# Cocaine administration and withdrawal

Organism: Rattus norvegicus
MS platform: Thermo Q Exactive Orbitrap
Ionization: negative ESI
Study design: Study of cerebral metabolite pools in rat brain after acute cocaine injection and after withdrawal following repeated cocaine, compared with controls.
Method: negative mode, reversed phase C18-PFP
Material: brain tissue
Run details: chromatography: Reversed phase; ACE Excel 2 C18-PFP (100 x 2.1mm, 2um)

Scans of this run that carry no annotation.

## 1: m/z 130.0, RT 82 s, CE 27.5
130.1(1.00)

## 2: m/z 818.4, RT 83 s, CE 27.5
788.0(0.39); 779.8(0.06); 779.2(0.83)
758.3(0.64); 737.9(0.04); 737.1(1.00)
707.1(0.13); 698.3(0.23); 677.3(0.19)
656.2(0.27)

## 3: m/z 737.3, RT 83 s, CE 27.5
707.8(0.04); 707.2(0.66); 698.7(0.03)
698.1(1.00); 677.3(0.87); 656.1(0.80)
626.2(0.16); 617.2(0.14); 596.4(0.26)
575.2(0.13); 545.2(0.04)

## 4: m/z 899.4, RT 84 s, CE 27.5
869.9(0.04); 869.1(0.42); 860.3(0.87)
839.3(0.57); 827.1(0.09); 818.3(1.00)
788.8(0.03); 788.1(0.16); 779.2(0.31)
758.4(0.19); 737.9(0.10); 737.1(0.36)
707.0(0.03); 698.3(0.10); 647.1(0.04)
545.3(0.03)

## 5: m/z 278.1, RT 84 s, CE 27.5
259.9(0.11); 230.0(0.44); 218.0(0.13)
188.0(1.00); 161.0(0.10); 158.1(0.05)
116.1(0.11); 101.0(0.07)

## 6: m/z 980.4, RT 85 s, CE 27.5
950.2(0.34); 942.2(0.03); 941.3(0.55)
920.5(0.74); 900.4(0.04); 899.3(1.00)
869.4(0.23); 860.3(0.28); 839.5(0.30)
827.2(0.06); 819.0(0.05); 818.2(0.29)
809.2(0.05); 788.3(0.05); 779.4(0.09)
728.2(0.04); 647.2(0.09)

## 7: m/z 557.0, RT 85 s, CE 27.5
278.1(1.00); 230.2(0.05); 188.0(0.14)

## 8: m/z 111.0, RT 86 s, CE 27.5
111.1(1.00)

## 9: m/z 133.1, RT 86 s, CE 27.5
133.2(1.00); 128.0(0.01); 116.0(0.01)
115.1(0.01); 87.0(0.01); 85.1(0.01)

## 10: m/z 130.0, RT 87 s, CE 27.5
130.0(1.00)

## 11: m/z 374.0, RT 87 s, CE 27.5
243.0(1.00)

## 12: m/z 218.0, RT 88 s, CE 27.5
146.1(0.07); 87.9(1.00)

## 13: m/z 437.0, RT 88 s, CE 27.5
218.2(1.00)

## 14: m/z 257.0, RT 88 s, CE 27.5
124.9(1.00)

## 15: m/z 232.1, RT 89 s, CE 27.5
153.0(0.09); 152.0(1.00); 151.0(0.11)
80.9(0.05); 79.8(0.03)

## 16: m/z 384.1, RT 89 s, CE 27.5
283.0(0.05); 254.0(0.10); 249.1(0.04)
248.0(0.66); 188.1(0.26); 176.0(0.23)
136.0(0.05); 135.0(1.00); 133.9(0.03)
129.0(0.07)

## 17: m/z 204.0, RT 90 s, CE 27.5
160.9(0.09); 160.0(1.00)

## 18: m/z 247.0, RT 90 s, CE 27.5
127.9(0.50); 117.9(1.00)

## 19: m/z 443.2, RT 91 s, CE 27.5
426.2(0.04); 425.1(0.26); 402.2(0.22)
401.2(1.00); 400.4(0.18); 399.1(0.65)
383.1(0.08); 382.2(0.10); 381.2(0.44)
358.2(0.05); 357.2(0.27); 356.2(0.03)
355.1(0.14); 340.2(0.07); 339.2(0.11)
327.2(0.16); 326.1(0.81); 314.0(0.06)
283.8(0.04); 282.2(0.06)

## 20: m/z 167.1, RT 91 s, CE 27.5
167.0(0.51); 138.1(0.03); 124.0(0.05)
123.0(1.00)

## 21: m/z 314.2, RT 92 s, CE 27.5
152.0(1.00)

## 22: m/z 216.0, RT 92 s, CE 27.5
216.0(0.13); 137.1(0.08); 136.0(1.00)
80.9(0.13); 79.9(0.16)

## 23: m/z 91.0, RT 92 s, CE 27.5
90.9(1.00); 88.9(0.03); 71.0(0.08)
59.0(0.06)

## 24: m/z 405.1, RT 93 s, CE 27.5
386.9(0.03); 362.1(1.00); 344.2(0.05)
293.1(0.04); 289.9(0.46); 272.0(0.18)
221.0(0.07); 212.1(0.07); 182.1(0.07)
178.9(0.05); 152.0(0.16)

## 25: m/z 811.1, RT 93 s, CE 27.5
405.0(1.00)

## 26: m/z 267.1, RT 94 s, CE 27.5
135.1(1.00)

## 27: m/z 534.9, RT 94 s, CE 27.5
267.1(1.00)

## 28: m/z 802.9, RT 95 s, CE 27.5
535.0(1.00); 267.1(0.54)

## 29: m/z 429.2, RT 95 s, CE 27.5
136.0(0.03); 135.0(1.00)

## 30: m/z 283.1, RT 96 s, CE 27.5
152.0(0.06); 150.9(1.00)
